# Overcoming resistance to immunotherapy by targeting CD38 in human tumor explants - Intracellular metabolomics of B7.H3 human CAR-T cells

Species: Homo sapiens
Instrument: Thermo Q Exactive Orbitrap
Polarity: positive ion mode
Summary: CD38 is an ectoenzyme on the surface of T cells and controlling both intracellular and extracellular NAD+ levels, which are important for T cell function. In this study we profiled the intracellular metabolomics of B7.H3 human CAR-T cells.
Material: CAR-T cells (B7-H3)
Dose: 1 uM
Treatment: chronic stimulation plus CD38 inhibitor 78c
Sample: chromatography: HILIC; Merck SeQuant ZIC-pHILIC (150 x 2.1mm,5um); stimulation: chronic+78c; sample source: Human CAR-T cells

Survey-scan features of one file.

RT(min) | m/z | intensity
0.24 | 119.082 | 6.4e5
0.50 | 126.066 | 2.1e6
0.50 | 126.103 | 2.0e6
0.50 | 152.082 | 1.9e6
0.50 | 125.082 | 1.9e6
0.50 | 179.093 | 1.9e6
0.50 | 163.098 | 1.9e6
0.50 | 111.092 | 1.8e6
0.50 | 149.083 | 1.7e6
0.50 | 167.093 | 1.6e6
0.50 | 138.067 | 1.6e6
0.50 | 193.109 | 1.5e6
0.50 | 113.071 | 1.5e6
0.50 | 155.093 | 1.5e6
0.50 | 156.077 | 1.5e6
0.50 | 128.082 | 1.4e6
0.50 | 181.109 | 1.4e6
0.50 | 169.109 | 1.4e6
0.50 | 170.093 | 1.4e6
0.50 | 168.114 | 1.4e6
0.50 | 127.087 | 1.3e6
0.50 | 115.087 | 1.3e6
0.50 | 138.103 | 1.3e6
0.50 | 139.098 | 1.3e6
0.50 | 150.103 | 1.2e6
0.50 | 165.077 | 1.2e6
0.50 | 165.114 | 1.1e6
0.50 | 114.066 | 1.1e6
0.50 | 194.104 | 1.1e6
0.50 | 153.077 | 1.1e6
0.50 | 220.120 | 1.1e6
0.50 | 123.067 | 1.1e6
0.50 | 117.066 | 1.1e6
0.50 | 208.120 | 1.0e6
0.50 | 197.104 | 1.0e6
0.50 | 175.098 | 9.7e5
0.50 | 111.056 | 9.6e5
0.50 | 142.098 | 9.5e5
0.50 | 164.093 | 9.4e5
0.50 | 206.104 | 9.3e5
0.50 | 168.077 | 9.2e5
0.50 | 148.087 | 9.2e5
0.50 | 209.104 | 9.1e5
0.50 | 141.077 | 8.9e5
0.50 | 177.114 | 8.9e5
0.50 | 153.114 | 8.9e5
0.50 | 184.108 | 8.8e5
0.50 | 191.093 | 8.7e5
0.50 | 178.109 | 8.6e5
0.50 | 131.082 | 8.5e5
0.50 | 164.082 | 8.4e5
0.50 | 144.113 | 8.2e5
0.50 | 182.093 | 8.1e5
0.50 | 195.088 | 8.0e5
0.50 | 141.066 | 7.8e5
0.50 | 183.088 | 7.8e5
0.50 | 205.109 | 7.7e5
0.50 | 211.119 | 7.6e5
0.50 | 124.051 | 7.5e5
0.50 | 142.061 | 7.5e5
0.50 | 129.102 | 7.4e5
0.50 | 145.097 | 7.4e5
0.50 | 109.076 | 7.4e5
0.50 | 232.120 | 7.0e5
0.50 | 176.093 | 7.0e5
0.50 | 218.104 | 6.9e5
0.50 | 195.125 | 6.9e5
0.50 | 202.109 | 6.8e5
0.50 | 161.083 | 6.6e5
0.50 | 183.124 | 6.5e5
0.50 | 123.056 | 6.5e5
0.50 | 134.072 | 6.5e5
0.50 | 192.125 | 6.5e5
0.50 | 222.135 | 6.4e5
0.50 | 150.067 | 6.4e5
0.50 | 188.093 | 6.4e5
0.50 | 130.098 | 6.3e5
0.50 | 143.082 | 6.3e5
0.50 | 144.077 | 6.3e5
0.50 | 129.066 | 6.2e5
0.50 | 158.093 | 6.2e5
0.50 | 223.119 | 6.1e5
0.50 | 135.067 | 6.1e5
0.50 | 217.120 | 6.0e5
0.50 | 204.125 | 5.8e5
0.50 | 224.115 | 5.8e5
0.50 | 180.113 | 5.7e5
0.50 | 236.115 | 5.7e5
0.50 | 185.104 | 5.5e5
0.50 | 189.114 | 5.4e5
0.50 | 238.130 | 5.4e5
0.50 | 234.135 | 5.4e5
0.50 | 250.130 | 5.4e5
0.50 | 108.056 | 5.3e5
0.50 | 156.113 | 5.2e5
0.50 | 178.098 | 5.2e5
0.50 | 196.109 | 5.1e5
0.50 | 177.077 | 5.1e5
0.50 | 172.108 | 4.9e5
0.50 | 259.131 | 4.8e5
